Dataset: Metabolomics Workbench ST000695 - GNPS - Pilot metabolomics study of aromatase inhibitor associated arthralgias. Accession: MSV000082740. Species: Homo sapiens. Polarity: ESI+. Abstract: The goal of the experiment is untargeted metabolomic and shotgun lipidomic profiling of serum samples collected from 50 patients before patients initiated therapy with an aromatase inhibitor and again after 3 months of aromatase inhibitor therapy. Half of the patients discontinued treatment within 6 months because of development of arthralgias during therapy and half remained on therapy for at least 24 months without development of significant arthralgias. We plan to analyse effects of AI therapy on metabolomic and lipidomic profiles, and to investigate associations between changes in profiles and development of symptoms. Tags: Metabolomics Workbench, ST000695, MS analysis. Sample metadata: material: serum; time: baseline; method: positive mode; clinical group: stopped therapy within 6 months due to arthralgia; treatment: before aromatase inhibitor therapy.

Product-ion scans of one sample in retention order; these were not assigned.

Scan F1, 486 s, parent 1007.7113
184.0737 <115> / 813.6841 <999> / 1007.7117 <198>

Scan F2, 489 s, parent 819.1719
184.0732 <999> / 185.0782 <170> / 760.5784 <374> / 776.5884 <189> / 801.6766 <454> / 801.7013 <211> / 802.6866 <592> / 813.6821 <560> / 814.6806 <646> / 819.1712 <422>

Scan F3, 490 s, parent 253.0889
59.0634 <402> / 88.9380 <22> / 114.9524 <19> / 116.9685 <533> / 134.9795 <51> / 152.9895 <22> / 195.0360 <999> / 253.0875 <128>

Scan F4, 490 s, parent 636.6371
59.0629 <169> / 264.2752 <26> / 337.2881 <30> / 339.2941 <56> / 430.3868 <27> / 556.4562 <61> / 601.5142 <275> / 601.6033 <55> / 618.6142 <107> / 636.6403 <999>

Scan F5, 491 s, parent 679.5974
59.0631 <246> / 661.6412 <29> / 679.5992 <999>

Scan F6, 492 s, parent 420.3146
139.0051 <185> / 195.0318 <132> / 313.0028 <234> / 325.0412 <148> / 329.1618 <135> / 385.3295 <198> / 403.1506 <152> / 403.2352 <408> / 411.3137 <213> / 420.3207 <999>

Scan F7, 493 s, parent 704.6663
59.0623 <110> / 184.0749 <90> / 185.0851 <20> / 262.2621 <19> / 264.2674 <8> / 370.3508 <25> / 628.6015 <7> / 704.6688 <999>

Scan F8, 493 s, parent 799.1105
184.0725 <80> / 250.2545 <45> / 264.2668 <227> / 600.6035 <175> / 618.6179 <552> / 636.6256 <66> / 780.6736 <999> / 787.6729 <36> / 788.6039 <36> / 799.1157 <78>

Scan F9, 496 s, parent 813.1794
124.9994 <25> / 184.0736 <999> / 185.0770 <27> / 550.6178 <35> / 640.5944 <55> / 641.5995 <22> / 764.5914 <154> / 765.6042 <70> / 801.6829 <330> / 802.6850 <312>

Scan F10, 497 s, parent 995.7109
184.0738 <115> / 783.6711 <13> / 801.6820 <999> / 995.7093 <241>

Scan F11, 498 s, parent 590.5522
59.0628 <999> / 60.0664 <96> / 224.2367 <32> / 236.2359 <197> / 250.2519 <204> / 282.2864 <31> / 371.3560 <36> / 510.4376 <21> / 560.5754 <22> / 572.5759 <89>

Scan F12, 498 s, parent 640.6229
282.2810 <57> / 300.2883 <59> / 339.2838 <62> / 340.2944 <55> / 341.2961 <88> / 369.3474 <61> / 604.5935 <111> / 605.5417 <431> / 622.6055 <404> / 640.6190 <999>

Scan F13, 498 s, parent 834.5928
184.0738 <131> / 195.0351 <25> / 386.2849 <16> / 651.5342 <31> / 775.5120 <16> / 775.5470 <16> / 775.6299 <10> / 776.6353 <8> / 804.6174 <8> / 834.5954 <999>

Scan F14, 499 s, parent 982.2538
281.0482 <39> / 355.0677 <166> / 371.0965 <192> / 429.0908 <108> / 445.1190 <106> / 519.1425 <32> / 787.6678 <67> / 788.6186 <112> / 965.7650 <30> / 982.2558 <999>

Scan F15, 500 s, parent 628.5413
313.2743 <509> / 355.2837 <191> / 355.3199 <703> / 383.3175 <362> / 411.3454 <583> / 439.3709 <198> / 467.4072 <261> / 495.4312 <134> / 593.5454 <999> / 611.5407 <81>

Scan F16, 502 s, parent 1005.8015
282.2789 <537> / 308.2957 <139> / 310.3111 <79> / 609.5237 <291> / 720.4990 <65> / 748.5203 <57> / 811.5750 <71> / 811.6051 <153> / 811.6603 <71> / 988.7690 <999>

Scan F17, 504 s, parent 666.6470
59.0622 <33> / 264.2715 <17> / 311.2946 <77> / 337.2735 <87> / 369.3371 <113> / 631.5618 <371> / 648.6254 <190> / 649.3113 <14> / 649.5810 <19> / 666.6422 <999>

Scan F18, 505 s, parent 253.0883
59.0630 <374> / 88.9374 <21> / 114.9520 <26> / 116.9682 <595> / 134.9783 <48> / 152.9887 <25> / 195.0363 <999> / 253.0896 <119>

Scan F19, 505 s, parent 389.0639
116.9681 <240> / 134.9789 <49> / 152.9899 <23> / 195.0361 <999> / 329.0057 <16> / 371.0538 <171> / 389.0670 <49>

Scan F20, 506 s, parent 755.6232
59.0623 <52> / 184.0672 <32> / 184.0739 <54> / 695.5178 <126> / 720.5746 <86> / 755.6174 <999>

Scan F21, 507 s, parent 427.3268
101.0585 <119> / 107.0859 <109> / 162.9476 <387> / 180.9564 <142> / 232.9936 <262> / 264.2644 <279> / 264.2767 <64> / 308.2136 <139> / 324.3324 <275> / 418.3255 <999>

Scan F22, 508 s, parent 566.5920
59.0632 <526> / 116.9732 <79> / 195.0267 <34> / 195.0395 <68> / 372.0548 <376> / 476.3101 <133> / 549.5262 <314> / 566.5975 <999>

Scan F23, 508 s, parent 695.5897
59.0633 <353> / 580.5219 <174> / 580.5422 <81> / 591.0113 <23> / 654.3094 <209> / 654.3364 <49> / 695.5975 <999>

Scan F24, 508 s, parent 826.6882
184.0730 <345> / 467.3781 <39> / 493.3851 <46> / 654.6133 <184> / 767.6133 <36> / 768.5890 <57> / 778.5742 <38> / 778.6125 <253> / 815.6941 <999> / 816.7122 <26>

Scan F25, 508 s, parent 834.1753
59.0663 <15> / 184.0712 <148> / 474.3553 <42> / 518.8789 <102> / 804.6243 <127> / 829.7258 <37> / 830.5553 <37> / 834.1664 <999>

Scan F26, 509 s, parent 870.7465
184.0739 <241> / 632.6325 <88> / 810.6566 <83> / 812.5654 <100> / 812.6105 <742> / 812.6473 <138> / 812.6844 <75> / 816.6972 <100> / 837.6768 <59> / 870.7522 <999>

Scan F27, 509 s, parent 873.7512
184.0736 <127> / 815.7016 <999> / 873.7502 <154>

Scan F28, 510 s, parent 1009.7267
184.0736 <111> / 815.6979 <999> / 1009.7258 <254>

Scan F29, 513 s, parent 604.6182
224.2390 <42> / 236.2368 <446> / 250.2518 <79> / 252.2677 <82> / 254.2478 <77> / 264.2689 <999> / 282.2801 <156> / 340.3585 <40> / 574.5944 <64> / 586.5921 <278>

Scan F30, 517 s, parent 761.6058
184.0730 <999> / 185.0769 <199> / 281.0516 <139> / 282.0509 <151> / 283.0478 <176> / 356.0704 <107> / 432.0873 <127> / 504.1096 <187> / 505.1060 <122> / 506.1071 <180>

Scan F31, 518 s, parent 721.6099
59.0626 <259> / 185.0779 <24> / 369.3490 <134> / 370.3558 <146> / 580.5277 <64> / 604.5903 <58> / 604.6095 <105> / 622.6107 <104> / 645.6378 <47> / 721.5996 <999>

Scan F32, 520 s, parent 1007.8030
184.0730 <72> / 282.2785 <647> / 310.3104 <136> / 583.5000 <58> / 611.5352 <319> / 722.5209 <126> / 813.6255 <123> / 813.6765 <447> / 990.7904 <999> / 1007.8050 <352>

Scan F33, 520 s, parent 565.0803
116.9691 <36> / 195.0349 <261> / 268.9513 <36> / 310.9906 <31> / 329.0078 <137> / 353.0365 <10> / 371.0529 <999> / 565.0734 <42>

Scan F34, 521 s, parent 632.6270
263.2578 <17> / 265.2709 <6> / 266.2862 <117> / 268.2950 <8> / 284.2941 <30> / 286.3075 <6> / 307.3089 <11> / 366.3818 <18> / 614.6241 <175> / 632.6298 <999>

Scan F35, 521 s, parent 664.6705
59.0627 <120> / 278.2817 <37> / 279.2870 <90> / 280.2900 <46> / 369.3504 <45> / 606.6277 <49> / 646.6409 <362> / 647.5477 <64> / 647.6622 <37> / 664.6680 <999>

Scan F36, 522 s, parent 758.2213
184.0725 <166> / 221.0857 <62> / 281.0514 <125> / 299.0614 <35> / 341.0192 <79> / 355.0680 <44> / 415.0335 <64> / 429.0916 <73> / 503.1032 <127> / 758.2198 <999>

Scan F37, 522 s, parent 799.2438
59.0630 <98> / 184.0741 <185> / 217.0166 <324> / 411.0492 <720> / 587.0537 <165> / 605.0648 <195> / 605.0863 <45> / 605.0977 <48> / 781.0685 <46> / 799.2464 <999>

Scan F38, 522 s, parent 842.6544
116.9687 <81> / 184.0726 <999> / 185.0755 <84> / 195.0358 <887> / 630.6175 <46> / 648.6229 <45> / 783.5493 <39> / 784.5815 <421> / 838.6639 <49> / 840.0118 <67>

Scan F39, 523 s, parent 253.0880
59.0631 <422> / 88.9378 <19> / 114.9539 <25> / 116.9684 <639> / 134.9782 <45> / 152.9879 <24> / 195.0363 <999> / 253.0907 <97>

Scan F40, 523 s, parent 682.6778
59.0629 <96> / 264.2689 <148> / 265.2704 <78> / 589.6001 <51> / 601.6222 <65> / 618.6143 <50> / 619.6240 <554> / 637.6306 <248> / 665.4442 <145> / 682.6816 <999>

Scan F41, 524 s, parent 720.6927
59.0630 <89> / 184.0718 <21> / 369.3499 <91> / 370.3538 <17> / 579.5273 <118> / 644.6353 <30> / 662.6327 <38> / 703.5620 <21> / 703.5737 <21> / 720.6973 <999>

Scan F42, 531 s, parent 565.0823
116.9690 <43> / 195.0368 <218> / 268.9465 <27> / 295.0084 <13> / 310.9984 <43> / 329.0066 <112> / 353.0423 <29> / 371.0548 <999> / 565.0844 <112>

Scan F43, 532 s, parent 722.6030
59.0628 <56> / 287.2730 <43> / 369.3509 <857> / 370.3555 <57> / 371.3555 <61> / 579.3423 <57> / 579.3786 <99> / 687.4862 <42> / 705.4977 <999> / 722.6110 <262>

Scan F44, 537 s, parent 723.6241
59.0628 <125> / 369.3454 <25> / 370.3496 <21> / 580.3581 <15> / 580.3785 <15> / 632.6385 <111> / 650.6388 <11> / 663.5086 <17> / 706.4980 <437> / 723.6203 <999>

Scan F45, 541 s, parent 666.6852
59.0626 <109> / 97.1031 <10> / 161.1354 <22> / 311.2965 <27> / 369.3519 <196> / 631.5522 <17> / 648.6216 <50> / 648.6579 <214> / 649.2990 <69> / 666.6831 <999>

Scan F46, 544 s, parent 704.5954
135.1140 <22> / 161.1372 <31> / 175.1470 <32> / 184.0739 <48> / 243.2064 <20> / 301.2186 <37> / 367.3328 <100> / 369.3522 <999> / 669.5565 <208> / 704.5967 <283>

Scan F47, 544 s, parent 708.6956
59.0629 <98> / 409.3329 <20> / 411.3476 <32> / 435.3463 <66> / 437.3633 <32> / 463.3774 <23> / 549.4847 <128> / 575.5020 <32> / 632.6325 <34> / 708.6956 <999>

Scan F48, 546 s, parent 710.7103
59.0633 <109> / 278.2859 <15> / 342.2172 <15> / 465.3846 <11> / 551.5016 <20> / 634.6462 <14> / 646.6517 <10> / 647.6513 <48> / 665.6575 <28> / 710.7118 <999>

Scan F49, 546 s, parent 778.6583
221.0516 <97> / 473.3328 <82> / 479.3067 <75> / 491.3426 <111> / 547.4782 <82> / 575.4994 <93> / 710.3963 <128> / 743.6184 <566> / 761.6267 <281> / 778.6551 <999>

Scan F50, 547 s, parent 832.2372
184.0716 <71> / 221.0829 <22> / 281.0508 <45> / 355.0700 <175> / 415.0429 <36> / 429.0841 <63> / 503.1136 <30> / 577.1224 <37> / 773.5020 <55> / 832.2414 <999>

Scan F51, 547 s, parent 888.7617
573.4877 <83> / 575.5014 <141> / 590.4858 <48> / 591.5008 <31> / 597.4882 <170> / 599.5014 <43> / 830.7033 <38> / 835.7201 <45> / 853.7252 <999> / 888.7549 <633>

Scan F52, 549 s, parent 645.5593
147.1151 <59> / 195.0365 <25> / 243.2201 <38> / 268.2974 <120> / 277.2157 <184> / 367.3304 <58> / 367.3543 <47> / 369.3513 <999> / 604.6421 <45> / 645.5686 <680>

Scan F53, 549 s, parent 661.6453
278.2781 <18> / 293.2055 <18> / 346.3371 <63> / 360.3487 <81> / 364.3331 <15> / 381.2967 <10> / 626.6161 <999> / 626.6818 <20> / 644.6471 <20> / 661.6436 <122>

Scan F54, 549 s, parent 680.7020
59.0640 <125> / 367.3380 <148> / 369.3509 <741> / 495.2531 <79> / 551.3254 <169> / 607.3922 <333> / 645.5670 <290> / 662.6567 <75> / 663.4520 <773> / 680.7018 <999>

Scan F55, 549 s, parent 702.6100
147.1151 <31> / 179.1813 <31> / 184.0736 <36> / 245.1524 <24> / 259.2371 <29> / 317.2090 <159> / 365.3150 <30> / 369.3513 <999> / 685.5525 <597> / 702.6136 <936>

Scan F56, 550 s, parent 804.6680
184.0747 <104> / 493.4265 <28> / 495.4416 <45> / 573.4895 <35> / 575.4999 <107> / 621.4876 <51> / 745.4586 <21> / 745.4860 <34> / 787.6459 <23> / 804.6785 <999>

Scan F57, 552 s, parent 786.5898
165.0917 <15> / 184.0735 <107> / 358.2167 <233> / 489.3938 <14> / 491.4098 <15> / 597.4895 <11> / 769.6329 <10> / 786.5944 <999>

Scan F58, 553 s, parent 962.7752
601.5150 <122> / 601.5433 <27> / 617.5041 <26> / 625.5130 <84> / 768.5541 <31> / 768.5918 <46> / 904.7059 <123> / 927.7470 <288> / 945.7675 <26> / 962.7633 <999>

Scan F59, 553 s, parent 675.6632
360.3530 <793> / 640.6292 <999> / 658.6411 <39> / 675.6633 <304>

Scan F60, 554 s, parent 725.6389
59.0623 <130> / 360.3452 <17> / 361.2754 <19> / 370.3460 <12> / 531.2784 <10> / 542.4850 <28> / 640.6082 <10> / 640.6335 <13> / 666.4758 <13> / 725.6392 <999>

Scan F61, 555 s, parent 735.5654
184.0729 <40> / 367.2204 <49> / 369.3521 <63> / 370.3548 <72> / 462.3640 <33> / 550.4781 <28> / 552.5048 <53> / 575.5007 <40> / 576.5053 <128> / 735.5710 <999>

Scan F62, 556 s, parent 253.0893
59.0630 <429> / 88.9371 <22> / 114.9525 <15> / 116.9676 <584> / 134.9781 <56> / 152.9883 <21> / 195.0352 <999> / 253.0867 <100>

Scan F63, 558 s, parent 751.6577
59.0635 <146> / 59.0901 <19> / 454.3850 <52> / 677.5334 <64> / 710.3580 <284> / 733.6428 <67> / 751.6510 <999>

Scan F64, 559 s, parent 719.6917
59.0639 <155> / 62.0604 <28> / 184.0764 <98> / 281.2953 <22> / 640.6314 <166> / 641.6286 <311> / 684.6019 <86> / 684.6149 <52> / 719.7002 <999>

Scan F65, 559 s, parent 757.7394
100.1128 <226> / 184.0744 <34> / 337.2432 <43> / 338.2383 <13> / 338.2534 <40> / 355.2554 <50> / 356.2546 <20> / 416.3217 <22> / 697.5924 <192> / 757.7427 <999>

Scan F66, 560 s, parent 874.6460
184.0750 <17> / 195.0373 <43> / 217.0180 <311> / 575.5032 <19> / 601.5153 <31> / 619.4730 <11> / 680.6221 <663> / 857.7114 <30> / 871.8412 <11> / 874.6523 <999>

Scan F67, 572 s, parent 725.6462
59.0621 <353> / 439.3798 <495> / 451.3752 <579> / 452.3796 <895> / 523.4776 <333> / 524.4767 <999> / 552.5008 <256> / 566.5219 <260> / 690.6216 <382> / 690.6616 <287>

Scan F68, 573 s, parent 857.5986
59.0631 <71> / 184.0734 <164> / 195.0360 <528> / 762.4866 <62> / 762.5188 <67> / 792.5533 <93> / 840.6768 <135> / 854.8740 <46> / 854.9454 <38> / 857.5992 <999>

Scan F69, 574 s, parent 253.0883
59.0635 <385> / 88.9373 <20> / 114.9538 <18> / 116.9688 <597> / 134.9791 <42> / 152.9891 <27> / 195.0374 <999> / 253.0922 <86>

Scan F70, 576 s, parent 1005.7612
59.0633 <32> / 184.0697 <28> / 195.0338 <25> / 769.6391 <60> / 810.5963 <50> / 811.6035 <247> / 920.6801 <100> / 945.6971 <37> / 947.6973 <108> / 1005.7598 <999>

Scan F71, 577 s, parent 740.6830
411.3462 <371> / 440.3802 <503> / 441.3815 <411> / 466.3956 <561> / 467.4008 <999> / 495.4302 <320> / 522.4533 <479> / 523.4662 <604> / 551.4969 <398> / 579.5298 <579>

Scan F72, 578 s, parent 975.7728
59.0636 <25> / 253.1057 <7> / 643.4736 <19> / 780.5719 <6> / 781.5540 <127> / 781.6143 <41> / 835.6921 <8> / 945.6896 <126> / 945.7171 <18> / 975.7673 <999>

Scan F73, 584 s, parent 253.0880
59.0637 <468> / 88.9375 <21> / 114.9509 <22> / 116.9684 <726> / 134.9793 <53> / 152.9871 <30> / 193.0061 <14> / 195.0373 <999>

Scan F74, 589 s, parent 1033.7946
59.0628 <35> / 195.0372 <12> / 938.5478 <18> / 948.7075 <135> / 968.5975 <10> / 973.6880 <26> / 1016.6432 <7> / 1033.7896 <999>

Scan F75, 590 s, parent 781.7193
59.0624 <999> / 184.0738 <573> / 465.3920 <149> / 467.4139 <199> / 493.4244 <231> / 507.4374 <133> / 549.4822 <499> / 579.5383 <143> / 580.5342 <159> / 746.6407 <162>

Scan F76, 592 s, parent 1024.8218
100.1133 <77> / 195.0343 <80> / 237.0828 <18> / 647.5077 <70> / 720.4997 <38> / 830.7221 <30> / 939.6841 <51> / 1006.9081 <136> / 1007.7610 <45> / 1024.8368 <999>

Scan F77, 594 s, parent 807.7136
59.0625 <123> / 184.0735 <81> / 185.0780 <10> / 495.4377 <15> / 519.4413 <16> / 521.4551 <13> / 547.4698 <17> / 575.5031 <18> / 789.7869 <11> / 807.7163 <999>

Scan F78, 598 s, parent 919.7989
573.4858 <474> / 574.4901 <782> / 597.4862 <502> / 598.4897 <916> / 599.5004 <531> / 600.5049 <999> / 622.4868 <233> / 624.5062 <284> / 646.4870 <347> / 902.7281 <700>

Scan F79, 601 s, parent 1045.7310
116.9674 <36> / 195.0365 <899> / 602.5056 <21> / 700.5329 <46> / 850.6752 <30> / 850.7070 <29> / 851.7048 <275> / 851.7570 <22> / 985.7220 <23> / 1045.7388 <999>

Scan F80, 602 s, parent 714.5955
161.1329 <50> / 201.1670 <39> / 205.1940 <38> / 243.2076 <55> / 257.2247 <51> / 367.3355 <248> / 369.3521 <999> / 385.3485 <177> / 551.4889 <42> / 714.6015 <599>

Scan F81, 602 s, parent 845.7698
546.4576 <289> / 547.4704 <619> / 548.4732 <999> / 549.4862 <482> / 550.4889 <846> / 572.4733 <553> / 574.4893 <599> / 599.5016 <344> / 600.5049 <846> / 828.7123 <698>

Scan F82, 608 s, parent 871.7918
549.4875 <384> / 550.4903 <629> / 573.4870 <442> / 574.4897 <778> / 575.5021 <613> / 576.5049 <999> / 597.4866 <465> / 598.4900 <966> / 600.5054 <386> / 854.7296 <961>

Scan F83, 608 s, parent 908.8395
575.5026 <421> / 587.5006 <551> / 589.5176 <999> / 609.4844 <159> / 611.5016 <351> / 621.4841 <142> / 623.5012 <422> / 635.5033 <206> / 890.8287 <159> / 891.7404 <586>

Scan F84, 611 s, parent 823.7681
523.4661 <533> / 524.4718 <771> / 525.4775 <865> / 526.4803 <543> / 548.4727 <533> / 549.4780 <999> / 550.4828 <917> / 576.5061 <366> / 577.5098 <776> / 578.5131 <766>

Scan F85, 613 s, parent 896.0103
549.4852 <350> / 550.4913 <621> / 575.5023 <999> / 576.5037 <563> / 577.5165 <350> / 599.4961 <252> / 622.4888 <408> / 623.4953 <470> / 624.5010 <247> / 878.7332 <356>

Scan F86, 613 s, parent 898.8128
575.4998 <303> / 576.5041 <853> / 577.5096 <999> / 578.5201 <673> / 579.5227 <629> / 599.4971 <537> / 601.5135 <709> / 624.5038 <335> / 625.5073 <457> / 881.7487 <873>

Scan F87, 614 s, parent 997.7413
195.0356 <999> / 649.5136 <174> / 650.5214 <210> / 651.5333 <302> / 652.5344 <692> / 655.4676 <43> / 698.5062 <44> / 877.7299 <58> / 937.7232 <43> / 980.7762 <154>

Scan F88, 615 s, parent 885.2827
264.2687 <226> / 563.5021 <464> / 580.8310 <336> / 586.5878 <221> / 587.5029 <262> / 589.5170 <237> / 599.5024 <308> / 866.8306 <999> / 867.7498 <279> / 885.2885 <896>

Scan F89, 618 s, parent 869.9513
549.4808 <341> / 550.4933 <292> / 552.5103 <609> / 572.5789 <999> / 588.5798 <312> / 596.4495 <533> / 811.5951 <348> / 811.6267 <299> / 852.7210 <613> / 852.8386 <388>

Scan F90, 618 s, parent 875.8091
575.4971 <375> / 576.5044 <727> / 577.5103 <999> / 578.5148 <867> / 579.5246 <280> / 580.5277 <209> / 600.5062 <348> / 601.5101 <745> / 602.5145 <711> / 858.7515 <698>

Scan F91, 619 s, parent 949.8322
576.5043 <144> / 601.5182 <355> / 602.5211 <633> / 603.5342 <574> / 604.5368 <999> / 628.5355 <269> / 649.5179 <293> / 650.5211 <679> / 652.5352 <286> / 932.7762 <706>

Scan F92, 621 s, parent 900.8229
577.5109 <243> / 599.4990 <290> / 600.5051 <693> / 601.5112 <979> / 602.5208 <817> / 603.5247 <999> / 604.5368 <285> / 605.5392 <339> / 627.5247 <318> / 883.7623 <982>

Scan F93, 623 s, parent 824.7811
523.4699 <220> / 524.4749 <557> / 525.4783 <528> / 549.4867 <244> / 550.4904 <842> / 551.4941 <999> / 552.5060 <171> / 553.5082 <204> / 578.5215 <412> / 579.5252 <558>

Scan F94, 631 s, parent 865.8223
564.5071 <149> / 565.5119 <411> / 566.5179 <443> / 577.5138 <566> / 578.5217 <999> / 579.5260 <150> / 590.5181 <120> / 591.5248 <332> / 592.5305 <464> / 848.7742 <124>

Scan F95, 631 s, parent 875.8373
575.5012 <713> / 576.5040 <927> / 577.5162 <679> / 578.5192 <887> / 601.5170 <729> / 602.5203 <999> / 603.5342 <76> / 604.5353 <188> / 858.7604 <365> / 872.9706 <64>

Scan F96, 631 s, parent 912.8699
264.2689 <136> / 589.5154 <46> / 591.5336 <473> / 613.5177 <114> / 614.6192 <170> / 625.5181 <116> / 627.5319 <47> / 639.5330 <56> / 894.8611 <999> / 895.7745 <142>

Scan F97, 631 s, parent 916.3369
59.0639 <7> / 610.8709 <47> / 611.8784 <531> / 612.8849 <459> / 613.8912 <169> / 614.8904 <17> / 897.8840 <6> / 916.3381 <999>

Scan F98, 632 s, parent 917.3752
611.8769 <102> / 612.8842 <999> / 613.8914 <588> / 614.8936 <51>

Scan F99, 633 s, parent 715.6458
135.1176 <16> / 147.1166 <21> / 161.1328 <23> / 175.1478 <15> / 243.2097 <19> / 244.2147 <10> / 287.2744 <11> / 369.3519 <819> / 370.3554 <999> / 698.5926 <27>

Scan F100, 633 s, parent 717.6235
147.1186 <32> / 161.1337 <40> / 175.1491 <32> / 369.3493 <356> / 370.3547 <871> / 371.3593 <999> / 372.3625 <345> / 396.3707 <30> / 700.6063 <49> / 717.6224 <896>

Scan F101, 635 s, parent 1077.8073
116.9695 <33> / 134.9791 <16> / 184.0715 <12> / 195.0361 <764> / 882.7574 <17> / 883.7501 <46> / 883.7819 <18> / 1077.8035 <999>

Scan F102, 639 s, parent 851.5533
549.4849 <39> / 550.4890 <56> / 551.5020 <397> / 552.5057 <576> / 577.5178 <644> / 578.5209 <999> / 579.5333 <21> / 580.5327 <42> / 606.5517 <22> / 834.7641 <17>

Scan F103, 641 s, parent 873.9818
369.3530 <999> / 574.5962 <420> / 575.5107 <510> / 576.5063 <923> / 599.4930 <305> / 600.5007 <298> / 600.5209 <531> / 856.7557 <323> / 856.8291 <541> / 856.8589 <389>

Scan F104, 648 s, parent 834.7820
535.5063 <580> / 537.5206 <628> / 549.4861 <56> / 561.5225 <990> / 563.5385 <205> / 575.5032 <182> / 577.5165 <185> / 589.5526 <102> / 817.7622 <189> / 834.7858 <999>

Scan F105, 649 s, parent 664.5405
109.1096 <19> / 189.1600 <26> / 195.0418 <26> / 229.1915 <42> / 367.3309 <36> / 369.3527 <999> / 629.3904 <140> / 629.5448 <117> / 646.5504 <106> / 647.5544 <47>

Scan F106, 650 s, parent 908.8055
577.5203 <312> / 579.5239 <413> / 603.5348 <344> / 605.5461 <792> / 606.5458 <728> / 607.5536 <890> / 608.5623 <999> / 609.5654 <695> / 623.5010 <447> / 635.5821 <374>

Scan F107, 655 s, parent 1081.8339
116.9680 <52> / 184.0737 <28> / 195.0364 <828> / 369.3589 <29> / 370.3606 <31> / 887.7356 <22> / 887.7662 <22> / 1021.8237 <45> / 1021.9297 <31> / 1081.8280 <999>

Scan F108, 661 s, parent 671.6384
135.1162 <18> / 136.1201 <21> / 147.1171 <22> / 162.1358 <22> / 244.2150 <20> / 369.3502 <236> / 370.3543 <796> / 371.3584 <999> / 372.3615 <409> / 671.6411 <513>

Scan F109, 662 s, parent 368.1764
101.0612 <999> / 253.1621 <233> / 257.2225 <235> / 279.1691 <327> / 307.9811 <515> / 333.2405 <357> / 333.2811 <773> / 351.2099 <488> / 351.2306 <977> / 351.2510 <458>

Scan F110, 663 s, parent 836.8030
535.5076 <55> / 537.5203 <640> / 551.5020 <55> / 563.5355 <999> / 565.5585 <43> / 577.5172 <116> / 579.5316 <31> / 591.5649 <38> / 819.7766 <155> / 836.8024 <548>

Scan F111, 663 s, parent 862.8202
561.5244 <106> / 563.5369 <918> / 565.5521 <316> / 575.5037 <79> / 577.5164 <184> / 589.5524 <984> / 591.5681 <80> / 603.5325 <58> / 845.7921 <187> / 862.8160 <999>

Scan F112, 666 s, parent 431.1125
116.9687 <135> / 134.9792 <27> / 152.9893 <11> / 195.0365 <619> / 237.0835 <999> / 431.1121 <92>

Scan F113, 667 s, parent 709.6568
59.0633 <899> / 195.0315 <39> / 195.0429 <23> / 195.2243 <23> / 709.6647 <999>

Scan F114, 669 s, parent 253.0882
59.0632 <420> / 88.9369 <22> / 114.9533 <25> / 116.9683 <698> / 134.9777 <46> / 152.9866 <18> / 193.0014 <11> / 195.0360 <999> / 236.1685 <13> / 253.0892 <136>

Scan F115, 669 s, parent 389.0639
116.9681 <239> / 134.9787 <32> / 152.9870 <20> / 195.0359 <999> / 329.0063 <16> / 371.0522 <170> / 389.0650 <59>

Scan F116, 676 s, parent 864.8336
563.5387 <263> / 565.5527 <849> / 577.5195 <159> / 579.5325 <57> / 591.5703 <999> / 593.5837 <47> / 619.5967 <36> / 806.5703 <40> / 847.8075 <172> / 864.8342 <825>

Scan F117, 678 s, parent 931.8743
59.0642 <49> / 195.0355 <26> / 552.4943 <32> / 591.5580 <26> / 630.6544 <54> / 632.5655 <56> / 632.5963 <34> / 634.6225 <61> / 658.5864 <62> / 931.8718 <999>

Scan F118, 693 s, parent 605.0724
195.0352 <11> / 217.0180 <976> / 217.1059 <11> / 393.0348 <11> / 409.7607 <14> / 411.0472 <999> / 587.0726 <17> / 605.0704 <117>
